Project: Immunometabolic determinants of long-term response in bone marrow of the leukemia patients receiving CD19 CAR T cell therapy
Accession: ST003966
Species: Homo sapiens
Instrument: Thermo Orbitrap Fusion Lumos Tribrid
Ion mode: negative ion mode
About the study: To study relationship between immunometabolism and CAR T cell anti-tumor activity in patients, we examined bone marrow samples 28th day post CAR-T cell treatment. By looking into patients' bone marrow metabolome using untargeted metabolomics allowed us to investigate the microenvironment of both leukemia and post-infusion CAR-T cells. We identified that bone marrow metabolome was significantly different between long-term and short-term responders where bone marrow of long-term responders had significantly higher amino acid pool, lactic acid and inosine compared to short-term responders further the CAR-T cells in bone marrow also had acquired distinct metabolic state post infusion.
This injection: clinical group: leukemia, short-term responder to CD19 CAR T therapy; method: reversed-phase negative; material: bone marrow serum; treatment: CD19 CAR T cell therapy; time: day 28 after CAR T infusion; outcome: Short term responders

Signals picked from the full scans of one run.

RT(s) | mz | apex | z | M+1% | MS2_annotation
3 | 344.867 | 2.0e6 | 1 | 14 |
3 | 416.797 | 1.7e6 | 1 | 17 |
7 | 453.787 | 1.4e6 | - | - |
7 | 307.856 | 3.8e6 | - | - |
16 | 235.926 | 9.7e6 | - | - |
16 | 207.931 | 2.8e6 | - | - |
17 | 352.854 | 2.1e6 | - | - |
17 | 225.897 | 1.4e6 | - | - |
23 | 116.929 | 1.0e7 | - | - |
23 | 145.931 | 2.4e6 | 1 | 4 |
39 | 198.936 | 6.9e6 | - | - |
47 | 145.931 | 1.8e6 | - | - |
49 | 365.884 | 2.4e6 | 1 | 9 |
50 | 328.894 | 2.0e6 | 1 | 10 |
51 | 434.872 | 1.1e7 | 1 | 7 |
51 | 402.917 | 1.8e6 | 1 | 30 |
51 | 678.810 | 1.7e6 | 1 | 26 |
51 | 421.842 | 1.7e6 | 1 | 10 |
52 | 304.914 | 2.2e7 | 1 | 6 |
52 | 418.895 | 7.1e6 | 1 | 18 |
52 | 564.830 | 5.5e6 | 1 | 10 |
52 | 548.852 | 4.4e6 | 1 | 23 |
52 | 146.961 | 3.5e6 | - | - |
52 | 694.788 | 2.2e6 | 1 | 14 |
52 | 174.956 | 3.9e7 | 1 | 4 |
52 | 288.936 | 1.2e7 | 1 | 17 |
52 | 272.959 | 2.4e6 | 1 | 26 |
53 | 158.979 | 6.5e6 | 1 | 12 |
53 | 372.901 | 4.9e6 | 1 | 7 |
53 | 502.859 | 4.6e6 | 1 | 9 |
53 | 486.882 | 2.7e6 | 1 | 19 |
53 | 632.818 | 2.5e6 | 1 | 12 |
53 | 616.840 | 1.9e6 | 1 | 24 |
53 | 440.889 | 6.6e6 | - | - |
53 | 508.876 | 5.2e6 | - | - |
53 | 570.847 | 3.6e6 | - | - |
53 | 638.835 | 3.1e6 | - | - |
53 | 424.912 | 2.5e6 | - | - |
53 | 356.924 | 2.1e6 | 1 | 19 |
53 | 554.869 | 2.0e6 | - | - |
53 | 115.921 | 1.7e6 | - | - |
53 | 132.923 | 1.7e6 | - | - |
54 | 242.943 | 8.6e6 | 1 | 4 |
54 | 310.931 | 6.4e6 | 1 | 5 |
54 | 576.864 | 4.5e6 | - | - |
54 | 644.852 | 4.2e6 | - | - |
54 | 712.839 | 3.7e6 | - | - |
54 | 226.966 | 3.2e6 | 1 | 13 |
54 | 780.826 | 2.8e6 | - | - |
54 | 492.899 | 1.9e6 | - | - |
54 | 560.886 | 1.5e6 | - | - |
54 | 628.874 | 1.4e6 | - | - |
54 | 378.918 | 1.2e7 | 1 | 6 |
54 | 514.893 | 1.1e7 | 1 | 10 |
54 | 582.881 | 1.0e7 | 1 | 12 |
54 | 650.869 | 9.5e6 | 1 | 14 |
54 | 446.906 | 9.0e6 | 1 | 8 |
54 | 362.941 | 5.2e6 | 1 | 18 |
54 | 294.954 | 2.4e6 | 1 | 15 |
54 | 498.916 | 1.8e6 | 1 | 22 |
54 | 430.929 | 1.7e6 | 1 | 19 |
54 | 848.813 | 1.7e6 | - | - |
54 | 752.850 | 1.7e6 | - | - |
55 | 112.986 | 3.4e7 | - | - |
55 | 718.856 | 8.7e6 | 1 | 14 |
55 | 786.843 | 6.2e6 | 1 | 18 |
55 | 854.831 | 4.6e6 | - | - |
55 | 922.818 | 2.5e6 | - | - |
55 | 566.903 | 2.4e6 | 1 | 22 |
55 | 634.891 | 1.9e6 | 1 | 29 |
55 | 702.879 | 1.6e6 | 1 | 23 |
55 | 734.830 | 1.4e6 | 1 | 20 |
56 | 755.858 | 3.2e6 | 1 | 15 |
56 | 721.865 | 3.2e6 | - | - |
56 | 857.839 | 2.7e6 | 1 | 26 |
56 | 687.871 | 2.6e6 | 1 | 17 |
56 | 891.833 | 2.4e6 | 1 | 16 |
56 | 653.877 | 1.7e6 | - | - |
56 | 763.845 | 1.5e6 | 1 | 57 |
56 | 729.852 | 1.4e6 | 1 | 24 |
56 | 789.852 | 3.1e6 | 1 | 20 |
56 | 823.845 | 2.8e6 | 1 | 19 |
56 | 797.839 | 1.8e6 | 1 | 21 |
56 | 925.827 | 1.8e6 | 1 | 31 |
56 | 831.833 | 1.5e6 | 1 | 41 |
58 | 1098.804 | 2.8e6 | 1 | 30 |
58 | 963.331 | 2.2e6 | 2 | 59 |
59 | 792.861 | 4.7e7 | 1 | 14 |
59 | 860.848 | 3.3e7 | 1 | 15 |
59 | 928.835 | 1.8e7 | 1 | 16 |
59 | 996.823 | 1.1e7 | 1 | 17 |
59 | 962.829 | 6.1e6 | 1 | 21 |
59 | 1132.798 | 4.0e6 | 1 | 25 |
59 | 1004.810 | 3.9e6 | 1 | 25 |
59 | 1200.785 | 2.1e6 | - | - |
59 | 903.330 | 1.9e6 | 2 | 89 |
59 | 997.325 | 1.8e6 | 2 | 99 |
59 | 656.886 | 6.6e7 | 1 | 11 |
59 | 724.873 | 5.8e7 | 1 | 13 |
59 | 758.867 | 1.8e7 | 1 | 13 |
59 | 826.855 | 1.6e7 | 1 | 16 |
59 | 690.880 | 1.5e7 | 1 | 12 |
59 | 808.835 | 1.1e7 | 1 | 19 |
59 | 894.842 | 1.1e7 | 1 | 14 |
59 | 800.848 | 1.0e7 | 1 | 19 |
59 | 834.842 | 9.3e6 | 1 | 23 |
59 | 698.867 | 8.1e6 | 1 | 15 |
59 | 868.835 | 7.8e6 | - | - |
59 | 902.829 | 7.2e6 | 1 | 23 |
59 | 1064.810 | 6.9e6 | 1 | 18 |
59 | 936.823 | 5.9e6 | 1 | 27 |
59 | 970.816 | 4.9e6 | 1 | 28 |
59 | 759.369 | 4.7e6 | 2 | 50 |
59 | 793.363 | 4.6e6 | 2 | 147 |
59 | 827.356 | 4.5e6 | 2 | 55 |
59 | 664.873 | 4.5e6 | 1 | 19 |
59 | 1030.816 | 4.4e6 | 1 | 23 |
59 | 622.892 | 4.3e6 | 1 | 10 |
59 | 861.350 | 4.0e6 | 2 | 123 |
59 | 691.381 | 3.8e6 | 2 | 50 |
59 | 895.344 | 3.4e6 | 1 | 13 |
59 | 1038.804 | 3.3e6 | 1 | 34 |
59 | 1072.797 | 2.8e6 | 1 | 31 |
59 | 835.343 | 2.7e6 | 2 | 80 |
59 | 767.356 | 2.6e6 | 2 | 90 |
59 | 1106.791 | 2.6e6 | 1 | 29 |
59 | 929.337 | 2.5e6 | 2 | 113 |
59 | 869.337 | 2.5e6 | - | - |
59 | 657.388 | 2.2e6 | - | - |
59 | 910.816 | 2.0e6 | 1 | 39 |
59 | 1140.784 | 1.9e6 | 1 | 36 |
59 | 1166.790 | 1.9e6 | 1 | 21 |
59 | 699.368 | 1.9e6 | 2 | 64 |
59 | 706.854 | 1.8e6 | - | - |
59 | 1065.312 | 1.6e6 | 2 | 77 |
59 | 1031.318 | 1.6e6 | 2 | 65 |
59 | 1174.778 | 1.5e6 | 1 | 32 |
60 | 520.910 | 8.9e7 | 1 | 9 |
60 | 588.898 | 8.8e7 | 1 | 10 |
60 | 452.923 | 8.3e7 | 1 | 8 |
60 | 316.948 | 7.1e7 | 1 | 6 |
60 | 384.935 | 6.7e7 | 1 | 7 |
60 | 604.872 | 1.6e7 | 1 | 10 |
60 | 536.884 | 1.6e7 | 1 | 10 |
60 | 672.860 | 1.4e7 | 1 | 12 |
60 | 740.847 | 1.4e7 | 1 | 15 |
60 | 180.973 | 1.2e7 | - | - |
60 | 468.897 | 1.1e7 | 1 | 9 |
60 | 732.860 | 1.0e7 | 1 | 16 |
60 | 766.854 | 1.0e7 | 1 | 23 |
60 | 876.822 | 8.8e6 | 1 | 20 |
60 | 944.809 | 5.8e6 | 1 | 22 |
60 | 725.375 | 4.9e6 | - | - |
60 | 1012.797 | 3.5e6 | - | - |
60 | 801.349 | 3.0e6 | 2 | 65 |
60 | 842.829 | 2.7e6 | 1 | 27 |
60 | 774.841 | 2.6e6 | 1 | 32 |
60 | 1080.784 | 2.5e6 | - | - |
60 | 733.362 | 2.2e6 | 2 | 78 |
60 | 937.324 | 2.1e6 | 2 | 75 |
60 | 630.881 | 1.7e6 | - | - |
60 | 1148.771 | 1.7e6 | - | - |
60 | 971.318 | 1.7e6 | 2 | 81 |
60 | 978.803 | 1.5e6 | 1 | 49 |
60 | 1268.772 | 1.4e6 | - | - |
60 | 1005.312 | 1.4e6 | 2 | 68 |
60 | 112.986 | 6.8e7 | 1 | 2 |
60 | 248.960 | 6.3e7 | 1 | 5 |
60 | 400.910 | 5.5e6 | - | - |
60 | 756.822 | 2.7e6 | - | - |
60 | 332.922 | 2.6e6 | - | - |
60 | 889.827 | 2.3e6 | - | - |
60 | 923.821 | 2.0e6 | - | - |
60 | 620.847 | 1.6e6 | - | - |
61 | 442.894 | 2.1e7 | - | - |
61 | 306.919 | 2.0e7 | - | - |
61 | 646.857 | 1.8e7 | - | - |
61 | 374.906 | 1.8e7 | - | - |
61 | 238.932 | 1.7e7 | - | - |
61 | 714.844 | 1.6e7 | - | - |
61 | 782.831 | 1.1e7 | 1 | 26 |
61 | 648.855 | 6.1e6 | - | - |
61 | 850.819 | 5.7e6 | - | - |
61 | 716.842 | 4.6e6 | - | - |
61 | 918.806 | 3.1e6 | - | - |
61 | 688.835 | 2.7e6 | 1 | 60 |
61 | 748.837 | 2.6e6 | - | - |
61 | 732.817 | 2.1e6 | - | - |
61 | 102.957 | 1.3e7 | - | - |
61 | 492.819 | 4.9e6 | - | - |
61 | 104.954 | 4.8e6 | - | - |
61 | 550.778 | 3.3e6 | - | - |
61 | 170.944 | 2.1e6 | - | - |
62 | 552.772 | 1.8e6 | - | - |
62 | 154.062 | 1.6e6 | - | - |
63 | 145.062 | 2.0e7 | 1 | 6 | Glutamine, C5H10N2O3 [M-H]-
63 | 268.801 | 1.9e7 | - | - |
63 | 270.798 | 1.3e7 | - | - |
63 | 266.804 | 1.2e7 | - | - |
63 | 124.007 | 5.7e6 | - | - |
63 | 203.021 | 5.6e6 | - | - |
63 | 326.760 | 5.1e6 | - | - |
63 | 210.843 | 4.5e6 | - | - |
63 | 272.795 | 4.2e6 | - | - |
63 | 328.757 | 4.0e6 | - | - |
63 | 152.884 | 3.8e6 | - | - |
63 | 208.845 | 3.6e6 | - | - |
63 | 386.715 | 3.1e6 | - | - |
63 | 384.718 | 3.1e6 | - | - |
63 | 260.979 | 3.0e6 | - | - |
63 | 324.763 | 2.5e6 | - | - |
63 | 212.840 | 2.3e6 | - | - |
63 | 318.938 | 2.2e6 | - | - |
63 | 320.935 | 2.2e6 | - | - |
63 | 262.976 | 2.2e6 | - | - |
63 | 181.966 | 2.2e6 | - | - |
63 | 284.775 | 1.9e6 | - | - |
63 | 330.754 | 1.9e6 | - | - |
63 | 388.712 | 1.7e6 | - | - |
63 | 127.051 | 1.7e6 | - | - |
63 | 378.893 | 1.6e6 | - | - |
63 | 440.680 | 1.4e6 | - | - |
63 | 382.721 | 1.4e6 | - | - |
63 | 160.842 | 1.3e7 | - | - |
63 | 162.839 | 1.2e7 | 1 | 2 |
63 | 225.987 | 1.4e6 | - | - |
64 | 205.840 | 6.1e6 | - | - |
64 | 207.837 | 6.1e6 | - | - |
64 | 146.046 | 4.3e6 | - | - | glutamic acid, C5H9NO4 [M-H]-
64 | 209.834 | 2.0e6 | - | - |
64 | 215.033 | 1.9e8 | 1 | 7 |
64 | 303.921 | 2.1e6 | 1 | 7 |
64 | 174.089 | 1.9e6 | - | - |
64 | 292.073 | 1.6e6 | 1 | 8 |
64 | 339.898 | 1.4e6 | - | - |
65 | 242.080 | 3.0e6 | 1 | 6 | C7H17NO6P-
65 | 195.052 | 1.4e6 | 1 | 5 |
66 | 197.808 | 7.5e7 | - | - |
66 | 195.812 | 6.0e7 | - | - |
66 | 199.805 | 3.7e7 | 1 | 2 |
66 | 179.842 | 2.4e6 | 1 | 5 |
66 | 177.845 | 2.3e6 | - | - |
66 | 198.808 | 1.7e6 | - | - |
67 | 193.816 | 3.5e6 | - | - |
67 | 154.929 | 2.4e6 | - | - |
67 | 135.030 | 1.2e7 | 1 | 5 | C4H7O5-
67 | 179.057 | 2.7e6 | 1 | 7 |
67 | 192.989 | 2.1e6 | 1 | 5 |
68 | 425.082 | 2.9e6 | 1 | 15 |
69 | 274.105 | 2.3e6 | 1 | 12 | C10H16N3O6-
71 | 191.057 | 4.3e6 | - | - | Quinic acid, C7H12O6 [M-H]-
71 | 199.038 | 3.5e6 | 1 | 6 |
72 | 116.929 | 1.8e6 | - | - |
72 | 432.952 | 1.6e6 | - | - |
72 | 459.913 | 1.4e6 | 1 | 12 |
73 | 401.954 | 4.2e6 | 1 | 12 |
73 | 149.046 | 2.6e6 | 1 | 5 |
74 | 291.083 | 1.7e8 | 1 | 11 |
74 | 313.066 | 3.4e7 | 1 | 11 |
74 | 134.895 | 2.1e7 | - | - |
74 | 335.048 | 1.1e7 | 1 | 11 |
74 | 136.892 | 7.2e6 | - | - |
74 | 627.138 | 4.1e6 | 1 | 25 |
74 | 357.029 | 2.9e6 | 1 | 11 |
74 | 135.895 | 2.5e6 | 1 | 7 |
74 | 649.121 | 2.3e6 | 1 | 26 |
74 | 247.094 | 2.0e6 | - | - |
74 | 393.006 | 1.6e6 | 1 | 12 |
74 | 273.073 | 1.5e6 | 1 | 12 |
74 | 172.843 | 1.8e6 | - | - |
74 | 174.840 | 1.6e6 | - | - |
75 | 153.869 | 3.3e6 | - | - |
75 | 155.866 | 2.3e6 | - | - |
75 | 352.998 | 8.0e6 | 1 | 8 |
75 | 356.993 | 3.1e6 | 1 | 11 |
75 | 315.042 | 2.4e6 | 1 | 12 |
76 | 515.064 | 1.5e6 | - | - |
78 | 649.074 | 4.1e6 | - | - |
78 | 680.050 | 1.9e6 | - | - |
78 | 605.157 | 5.7e6 | 1 | 23 | C20H30N4NaO16-
78 | 658.068 | 4.8e6 | 1 | 27 |
79 | 391.009 | 3.4e6 | 1 | 19 |
79 | 133.014 | 8.2e6 | 1 | 4 | Malic acid, C4H6O5 [M-H]-
79 | 191.020 | 5.7e6 | 1 | 6 | C6H7O7-
79 | 636.086 | 2.7e6 | 1 | 27 |
79 | 254.982 | 1.8e6 | - | - |
80 | 688.998 | 1.5e6 | 1 | 32 |
81 | 627.091 | 1.2e7 | 1 | 31 |
81 | 680.003 | 1.9e6 | 1 | 41 |
81 | 119.035 | 1.8e6 | 1 | 5 |
82 | 343.995 | 9.4e7 | 1 | 13 |
82 | 342.000 | 5.8e6 | - | - |
82 | 300.005 | 2.1e6 | - | - |
82 | 215.067 | 1.4e6 | 1 | 9 |
82 | 460.130 | 4.8e6 | 1 | 22 |
82 | 146.046 | 1.5e6 | - | - |
83 | 353.010 | 6.6e7 | 1 | 17 |
83 | 351.015 | 7.0e6 | - | - |
83 | 352.015 | 6.8e6 | - | - |
83 | 381.005 | 2.6e6 | 1 | 13 |
83 | 309.021 | 1.7e6 | 1 | 13 |
84 | 374.992 | 6.5e6 | 1 | 16 |
84 | 689.019 | 2.2e6 | 1 | 38 |
84 | 452.079 | 1.4e6 | 1 | 22 |
84 | 336.008 | 1.4e6 | 1 | 20 |
86 | 705.014 | 1.4e6 | 1 | 38 |
86 | 243.062 | 6.0e6 | 1 | 9 | Pseudouridine, C9H12N2O6 [M-H]-
86 | 116.929 | 4.6e6 | - | - |
86 | 390.987 | 3.8e6 | 1 | 15 |
86 | 160.842 | 1.7e6 | - | - |
87 | 369.005 | 4.0e7 | 1 | 17 |
87 | 197.808 | 7.6e6 | 1 | 2 |
87 | 195.811 | 5.9e6 | - | - |
87 | 368.010 | 4.3e6 | - | - |
87 | 367.010 | 4.3e6 | - | - |
87 | 112.986 | 2.3e6 | - | - |
87 | 162.839 | 1.8e6 | - | - |
88 | 220.814 | 1.4e6 | - | - |
88 | 218.817 | 1.4e6 | - | - |
88 | 559.016 | 1.8e6 | 1 | 28 |
88 | 168.018 | 1.5e6 | 1 | 17 |
88 | 224.980 | 1.5e6 | - | - |
88 | 534.005 | 1.4e6 | 1 | 21 |
89 | 537.034 | 4.7e6 | 1 | 21 |
89 | 167.021 | 3.5e8 | 1 | 5 | C5H3N4O3-
89 | 335.049 | 1.7e8 | 1 | 11 | C10H7N8O6-
89 | 357.031 | 2.7e7 | 1 | 10 | C10H6N8NaO6-
89 | 266.946 | 5.9e6 | 1 | 10 |
89 | 503.029 | 4.4e6 | 1 | 23 |
89 | 503.078 | 2.8e6 | - | - |
89 | 547.042 | 2.7e6 | 1 | 15 |
89 | 124.015 | 2.4e6 | - | - |
89 | 671.107 | 2.1e6 | - | - |
89 | 671.057 | 1.5e6 | 1 | 33 |
89 | 264.988 | 1.4e6 | - | - |
90 | 173.987 | 3.7e6 | - | - | C5H4NO4S-
90 | 145.014 | 3.3e6 | 1 | 7 | C5H5O5-
90 | 391.001 | 2.9e6 | 1 | 16 |
90 | 183.016 | 2.2e6 | 1 | 6 | C5H3N4O4-
90 | 243.968 | 2.7e6 | 1 | 9 |
90 | 279.035 | 2.4e6 | 1 | 7 |
90 | 135.031 | 2.1e6 | - | - |
90 | 425.032 | 1.9e6 | 1 | 18 |
90 | 197.068 | 1.4e6 | - | - |
91 | 201.038 | 5.4e6 | 1 | 13 |
91 | 231.968 | 3.7e6 | 1 | 5 |
91 | 313.005 | 1.8e6 | 1 | 12 |
91 | 390.988 | 1.6e6 | - | - |
92 | 197.808 | 3.2e6 | - | - |
92 | 195.811 | 2.6e6 | - | - |
92 | 199.805 | 1.6e6 | - | - |
93 | 531.052 | 3.5e6 | 1 | 25 |
93 | 435.061 | 1.6e6 | 1 | 14 |
94 | 195.045 | 1.3e8 | 1 | 7 |
94 | 413.079 | 7.7e6 | 1 | 14 |
94 | 114.028 | 3.4e6 | 1 | 5 |
94 | 444.009 | 3.0e6 | 1 | 17 |
94 | 113.021 | 2.8e6 | - | - |
94 | 293.962 | 1.9e6 | - | - |
95 | 191.020 | 5.4e7 | 1 | 7 |
95 | 409.054 | 6.3e6 | 1 | 13 |
95 | 194.039 | 3.9e6 | - | - |
95 | 111.009 | 3.5e6 | - | - |
95 | 439.984 | 2.4e6 | 1 | 17 |
95 | 435.014 | 1.7e6 | 1 | 18 |
95 | 134.895 | 1.6e6 | - | - |
95 | 430.989 | 1.4e6 | 1 | 21 |
95 | 405.029 | 1.4e6 | 1 | 14 |
95 | 527.027 | 1.4e6 | 1 | 26 |
97 | 151.026 | 5.1e6 | - | - |
99 | 243.062 | 6.7e6 | 1 | 10 |
99 | 279.039 | 5.0e6 | 1 | 10 |
99 | 116.929 | 4.4e6 | - | - |
99 | 383.122 | 3.9e6 | 1 | 19 | Tyrosine, C9H11NO3 [2M+Na-2H]-
99 | 372.105 | 2.4e6 | - | - |
99 | 248.054 | 1.8e6 | 1 | 10 |
100 | 128.035 | 3.2e7 | 1 | 6 |
100 | 180.067 | 7.2e6 | 1 | 10 |
100 | 357.055 | 2.4e6 | 1 | 11 |
100 | 331.091 | 1.6e6 | - | - |
101 | 112.986 | 1.4e8 | 1 | 1 |
101 | 226.979 | 3.8e6 | - | - |
101 | 113.988 | 3.2e6 | - | - |
102 | 248.960 | 3.5e6 | 1 | 4 |
104 | 235.926 | 1.4e6 | 1 | 4 |
105 | 198.936 | 2.5e6 | - | - |
106 | 197.808 | 4.4e6 | 1 | 3 |
106 | 195.811 | 3.7e6 | 1 | 2 |
107 | 281.886 | 4.5e6 | 1 | 5 |
107 | 245.909 | 2.6e6 | 1 | 3 |
107 | 228.977 | 1.8e6 | 1 | 4 |
108 | 121.044 | 1.1e8 | 1 | 4 |
108 | 265.078 | 9.2e6 | 1 | 10 |
108 | 296.008 | 3.7e6 | - | - |
108 | 305.023 | 2.6e6 | 1 | 11 |
109 | 240.994 | 2.6e6 | 1 | 4 |
109 | 120.039 | 2.2e6 | - | - |
110 | 117.019 | 1.8e6 | 1 | 4 |
113 | 284.025 | 1.5e6 | 1 | 9 |
116 | 197.808 | 3.3e6 | 1 | 2 |
